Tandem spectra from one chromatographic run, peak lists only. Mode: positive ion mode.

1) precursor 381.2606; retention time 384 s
dominant	381.2632
major	379.2448
trace	85.0287 130.0889 133.1034 184.1413 225.1263 235.1486 235.9536 241.0789 253.1926 268.1884 290.3164 305.1817 320.1682 326.2667 368.3000 371.2148

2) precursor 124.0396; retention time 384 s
dominant	124.0400
trace	80.0410

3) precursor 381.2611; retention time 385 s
dominant	381.2607
minor	379.2421
trace	106.0653 109.1001 119.0849 123.1238 129.1016 161.0603 162.0807 219.1557 271.1422 281.0112 303.2330 305.1787 327.2412 347.2075 379.1946 379.2831

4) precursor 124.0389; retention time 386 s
dominant	124.0396
trace	83.0622

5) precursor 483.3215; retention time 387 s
dominant	279.2310
minor	81.0688 95.0876 184.0744 205.0968 223.1712 466.2987 481.2609 483.3184
trace	109.0993 123.1153 147.1147 188.0688 280.2476 401.3467 461.1670 465.2793 481.2969

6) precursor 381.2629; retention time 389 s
dominant	381.2592
major	163.1491 169.0887 361.2458 363.2644 379.2706
minor	133.0658 133.1002 144.8234 195.1400 201.1732 208.1335 238.0942 255.1802 281.2274 295.0871 340.2308 365.2858

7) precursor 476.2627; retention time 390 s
dominant	119.0859 415.2125
major	476.2573
minor	135.0799 281.1342 416.2137 473.2437 473.3620 474.2512
trace	145.0680 223.1701 307.2696 421.3310 429.2315 439.2997 441.3051 447.2479 474.3407

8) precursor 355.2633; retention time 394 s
dominant	355.2622
minor	81.0712 145.1038 157.0981 159.1168 161.1332 171.1127 239.1779 273.1853 291.2193 299.2102 324.2012 338.2476
trace	104.0205 130.8285 143.0866 147.0802 238.0970

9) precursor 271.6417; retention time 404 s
dominant	261.1249 263.1463
major	86.0967 97.1018 136.9270 154.9414 162.9537 164.1106 167.0456 198.0991 210.9624 228.1522 237.2483 238.1440 241.9975 242.2406 251.1230 262.8625

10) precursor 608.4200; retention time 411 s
dominant	357.2774 608.4191
major	447.2440 449.2546
minor	135.1155 211.1447 395.2282 403.2719 410.2545 411.2702 413.2410 429.2317 431.2422 448.2446 467.2665 599.4113 605.3659 606.4039

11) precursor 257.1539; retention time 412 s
dominant	225.1331 234.1377 246.1466
major	191.1034 233.1291 237.1445 245.1406
minor	95.0878 157.0742 159.1161 161.1301 171.0827 198.1194 212.9890 214.9879 216.1262 221.8353 251.0950

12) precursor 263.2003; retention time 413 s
dominant	263.1994
minor	81.0722 175.1115 201.1601 203.1775 245.1890
trace	79.0554 80.0642 95.0885 97.1035 106.0742 107.0869 119.0887 121.1035 136.9359 227.0763 231.0830 250.1299

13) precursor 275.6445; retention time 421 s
dominant	81.0708 228.0502 240.0996
major	101.0958 121.0851 147.1168 160.9878 202.0297 214.9531 221.1468 234.1438 247.7827 258.0233 261.9991 266.1145 267.1472 273.8290 274.1325

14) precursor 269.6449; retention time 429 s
dominant	136.9337 154.9424
major	190.9601 210.9697 228.9773
minor	81.0695 109.0992 118.9188 131.0870 165.0330 172.9488 209.0815 215.0149 216.0686 222.9152 240.1029 246.9916 254.2713

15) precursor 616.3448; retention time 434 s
dominant	286.0672 616.3423
minor	361.2761
trace	124.0161 142.0255 171.0051 207.0072 215.1228 243.0253 268.0536 269.2257 287.0750 287.2390 544.3553 598.3184 603.2980 613.3418 614.4628

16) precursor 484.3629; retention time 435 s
dominant	484.3636
major	482.3229
minor	104.1080 184.0745 311.2580
trace	85.0298 93.0699 124.9983 241.1946 277.2107 285.2447 303.2541 312.2607 313.2702 314.2753 447.2549 464.3104 481.3510

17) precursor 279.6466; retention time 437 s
dominant	184.0727
major	104.1061 240.0977
minor	86.0972 136.9309 158.0396 162.9476 167.0443 180.9586 198.9657 210.9662 228.9769 258.0389 271.1399
trace	112.9905 185.0743 240.0675 252.1346

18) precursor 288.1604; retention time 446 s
dominant	184.0740 240.0985 277.1520
minor	104.1086 124.9985 136.9310 162.9480 180.9539 181.0264 241.1008 268.1466 278.1485
trace	86.0988 98.1054 118.9230 246.7913 258.0363 268.0596

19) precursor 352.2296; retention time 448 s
dominant	106.0656 352.2313
major	318.2406
minor	300.2270
trace	85.0992 88.0426 97.0654 107.0715 118.0670 126.0224 127.0219 135.1247 169.1010 235.0337 270.2041 279.2327 318.1077 319.2392

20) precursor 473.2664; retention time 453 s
dominant	433.2317
major	313.2753 473.2680
minor	136.9331 415.2204 442.7389 449.1928 451.7481 467.2082
trace	154.9449 192.9576 210.9689 228.9785 252.9166 290.9373 314.2735 434.2374 443.2452

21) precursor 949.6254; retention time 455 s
dominant	496.3390
minor	184.0735 497.3430
trace	104.1077 185.0764 478.3275 498.3457

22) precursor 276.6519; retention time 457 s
dominant	136.9310 237.9928
major	79.0555 81.0705 95.0878 124.1199 131.0025 181.9365 190.9530 195.1395 223.1658 232.2919 239.1358 240.0324 251.0501 259.1379 261.2143 268.1191

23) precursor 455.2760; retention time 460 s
dominant	155.0096
major	173.0204 229.0464 313.2733 455.2769
minor	98.9853 381.2384
trace	83.0896 111.1174 156.0154 207.2080 211.0339 230.0480 283.2665 396.3054 436.2807 452.3574 453.2993

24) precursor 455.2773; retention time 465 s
dominant	155.0100
major	229.0447 455.2784
minor	98.9851 173.0207 313.2755 381.2416 436.2804
trace	83.0897 97.1023 109.1029 111.1199 207.2089 208.2131 266.2836 283.2625 451.2129 453.2903

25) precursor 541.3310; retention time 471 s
dominant	485.2652
major	104.1075 541.3299
minor	339.2951 486.2686
trace	86.0979 105.1112 125.0009 146.9825 184.0740 339.2239 441.2381 504.3441 539.3192 539.8132

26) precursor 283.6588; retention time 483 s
dominant	184.0746
major	81.0715 98.1071 170.9166 210.9698 262.1353 264.2341 265.2458 266.1463 271.9723 282.1557
minor	95.0900 97.1048 112.1273 154.0263 177.0197 187.0311 280.1237

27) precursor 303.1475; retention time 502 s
dominant	88.0402 136.9312
major	154.9392 283.1390 292.1418
minor	95.0864 118.9201 172.9523 190.9598 192.9604 210.9649 228.9795 246.9863 267.2636 270.1451 279.1545 297.9962
trace	229.9726

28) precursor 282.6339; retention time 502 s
dominant	88.0404 136.9317 154.9435
major	172.9500 190.9648 210.9679 228.9772 265.2517
minor	81.0710 95.0847 97.1017 111.1153 118.9191 123.1146 143.1083 192.9597 246.9895 247.2475

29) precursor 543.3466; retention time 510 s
dominant	487.2798
major	104.1075 543.3466
minor	341.3058 488.2847
trace	86.0980 146.9819 342.3078 506.3633 513.8080

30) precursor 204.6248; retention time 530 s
dominant	193.1171
major	149.0119
minor	131.0013 167.0217
trace	81.0690 83.0867 95.0839 97.1022 121.0989 123.1170 135.1206 149.1355 150.0195 160.9603 184.1119 187.9097 194.1213 202.1220

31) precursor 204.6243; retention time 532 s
dominant	193.1177
major	131.0005 149.0126
minor	167.0234 184.1141
trace	79.0560 81.0690 83.0868 95.0879 108.9198 109.0848 110.1038 123.1158 124.1174 150.0152 163.1600 195.1137 202.1177

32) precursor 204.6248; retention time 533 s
dominant	131.0017 193.1173
major	149.0103 167.0206
minor	112.9913 184.1114 202.1206
trace	100.9864 113.0984 121.0980 163.1467 167.1466 190.0365 193.0618 193.8221 194.0182 195.1140 203.1208

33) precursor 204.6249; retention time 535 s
dominant	193.1160
major	131.0012
minor	83.0854 85.0703 95.0828 127.1102 130.9802 140.9893 149.0116 155.1503 184.1137 202.1182 202.2499
trace	81.0687 100.9909 150.0148 202.8530 203.0551

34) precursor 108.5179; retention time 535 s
dominant	87.0052
minor	86.0032 90.9522 96.0101 98.0148

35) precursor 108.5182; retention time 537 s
dominant	96.0116
major	86.0082 87.0045 90.9049

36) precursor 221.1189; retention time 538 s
dominant	221.1192
major	131.0016
minor	112.9917 117.0679 135.0871 147.0749 157.0521 167.0224 176.0762
trace	121.1001 141.0533 149.0094 150.0247 151.0787 188.1568 201.0190 201.0563 211.1213

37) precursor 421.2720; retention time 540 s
dominant	183.0413
minor	98.9850 155.0098 421.2724
trace	121.1048 131.0008 133.1083 135.0784 173.0211 217.1234 237.1810 248.1553 280.3073 337.2111 403.3205 419.2251 419.2670 419.3168

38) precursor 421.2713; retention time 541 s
dominant	183.0410
major	155.0107
minor	421.2726
trace	81.0703 98.9844 109.1008 119.0864 127.0134 131.0864 135.1158 147.1183 173.1372 184.0446 206.1231 293.2382 374.2607 419.3194

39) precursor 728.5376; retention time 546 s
dominant	377.2664
major	374.2584
minor	374.7606 378.2704 551.3969 551.8984
trace	131.0017 243.1435 319.1951 337.2051 375.2597 552.4007

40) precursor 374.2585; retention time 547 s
dominant	374.2594
major	263.2351
minor	131.0032 245.2245 337.2072 355.2505
trace	81.0716 83.0492 109.0997 133.0348 133.0688 149.9386 206.1209 243.1450 337.1725 337.2808 354.1602 355.2008

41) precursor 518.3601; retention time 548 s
dominant	518.3610
major	343.3127
minor	184.0724 341.3039 342.3087 364.3510 386.2587 386.7627 515.3564 516.3340
trace	140.0668 209.1163 277.2205 346.3560 347.3426 473.3657 479.3032 516.3668

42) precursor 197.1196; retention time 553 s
dominant	149.0135 197.1205
major	95.0866 131.0003 167.0227
minor	81.0709 123.1156
trace	91.0576 98.9785 100.0839 105.0718 109.1002 112.9877 138.0706 149.1511 161.1329 175.1454 190.1708

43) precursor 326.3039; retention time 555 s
dominant	326.3036
major	310.1675
minor	84.0889 123.1165 135.1145 136.1168 139.0655 139.1503 149.1329 175.1503 207.1769 237.1893 276.1364 279.2297 305.1560 307.2598 309.2757 313.6760

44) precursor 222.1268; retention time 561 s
dominant	222.1268
major	131.0008 149.0127
minor	79.0559 93.0711 128.0633 148.0614
trace	95.0847 98.9761 111.1145 117.0682 132.0063 133.9866 135.0418 158.9779 167.0184 177.0994 211.1273

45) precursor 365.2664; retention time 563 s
dominant	365.2637
minor	335.1873 363.2492
trace	93.0677 107.0835 119.9179 120.0810 132.0771 137.1245 169.1037 184.0738 207.0850 261.2232 336.1915 344.7016 348.1865 362.7570 362.7930

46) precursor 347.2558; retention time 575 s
dominant	347.2558
trace	93.0557 162.9820 196.9543 210.1312 219.1929 239.2438 242.1444 249.1667 259.2107 307.1442 313.2705 324.1624 327.1763 327.2086 331.2799 340.7244 345.2372

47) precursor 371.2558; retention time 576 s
dominant	371.2571
major	350.2585
minor	350.7576
trace	85.1049 121.0980 132.0955 212.1362 223.0520 231.1437 311.2951 313.2100 314.2076 325.2166 331.2177 332.2158 351.2661 352.6975 369.2433

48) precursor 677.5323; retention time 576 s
dominant	347.2546 353.2661
major	350.2592 515.3993
minor	331.2123 348.2605 350.7593 515.9014
trace	223.0507 231.1449 307.2619 313.2045 349.2704 351.2689 354.2713 516.4019 674.4719 675.4884

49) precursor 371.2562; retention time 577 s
dominant	350.2582
major	350.7596
minor	223.0494 313.2042 351.2606
trace	112.0298 131.0025 149.0140 167.0205 231.1434 311.2894 312.3066 331.2169 332.2277 351.7592 352.2577 359.2590 369.2403

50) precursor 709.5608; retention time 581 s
dominant	353.2665 379.2821
minor	354.2711 380.2858
trace	355.2732 363.2662 363.7704 381.2927 541.4125

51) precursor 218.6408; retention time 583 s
dominant	207.1300
major	131.0027 149.0125 167.0227
minor	98.1068 109.1033 111.1191 121.0997 151.1508 216.1376
trace	82.0733 98.9774 123.1153 153.1163 165.1614 198.1249 208.1398 217.1134

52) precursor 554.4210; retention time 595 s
dominant	376.2740
major	376.7754
minor	244.1512 321.2100 339.2212 554.4224
trace	131.0016 149.0112 207.1304 322.2083 339.2912 340.2191 357.2315 377.2757 395.2440 410.3697 551.3868 552.3986

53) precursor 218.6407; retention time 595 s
dominant	207.1317
minor	95.0866 131.0023 149.0124 167.0255 217.1079
trace	83.0875 93.0721 107.0957 123.1142 133.0330 136.0633 149.1329 153.0025 167.1492 198.1264 208.1297 211.2307

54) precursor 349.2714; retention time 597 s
dominant	349.2708
major	347.2552
trace	105.0600 112.1234 149.1225 151.0987 151.1507 187.1479 191.1390 219.1675 221.1800 223.1411 278.0190 301.2031 328.7397 340.2188 347.1517 347.2005

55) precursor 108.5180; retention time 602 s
dominant	88.0048 96.0097 98.0174 100.0162
major	100.0982

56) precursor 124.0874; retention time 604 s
dominant	124.0874
trace	83.0512 84.0459 101.9470 106.0676 107.0597 115.9688

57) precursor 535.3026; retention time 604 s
dominant	535.3011
major	532.3707 533.3848
minor	119.0868 397.3727
trace	133.0640 142.0238 155.0091 184.0725 269.2077 277.1851 293.2216 303.2317 487.2375 489.3364 517.3798 532.4579 533.3086

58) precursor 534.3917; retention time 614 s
dominant	534.3937
major	362.3778 531.3641 532.3716
minor	363.3776 380.3854 515.3681
trace	155.0092 381.3878 397.3652 401.3180 447.2184 448.2700 476.2650 517.3823 518.3973 520.2478 531.3072

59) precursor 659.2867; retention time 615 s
dominant	659.2870
trace	217.1174 263.1627 269.1107 337.0306 345.2128 347.2567 495.2838 582.2531 638.3021 639.3162 639.4544 655.4500 656.4600 656.5302 657.3575 657.4745 657.5523

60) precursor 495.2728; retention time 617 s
dominant	495.2726
minor	106.0664
trace	147.1178 155.0096 157.0180 181.1295 184.0744 193.1646 223.1684 247.1669 339.3251 341.2726 469.3626 492.3365 492.3721 493.2681 493.3167 493.3609

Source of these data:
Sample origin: Mus musculus
MS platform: maXis
Preparation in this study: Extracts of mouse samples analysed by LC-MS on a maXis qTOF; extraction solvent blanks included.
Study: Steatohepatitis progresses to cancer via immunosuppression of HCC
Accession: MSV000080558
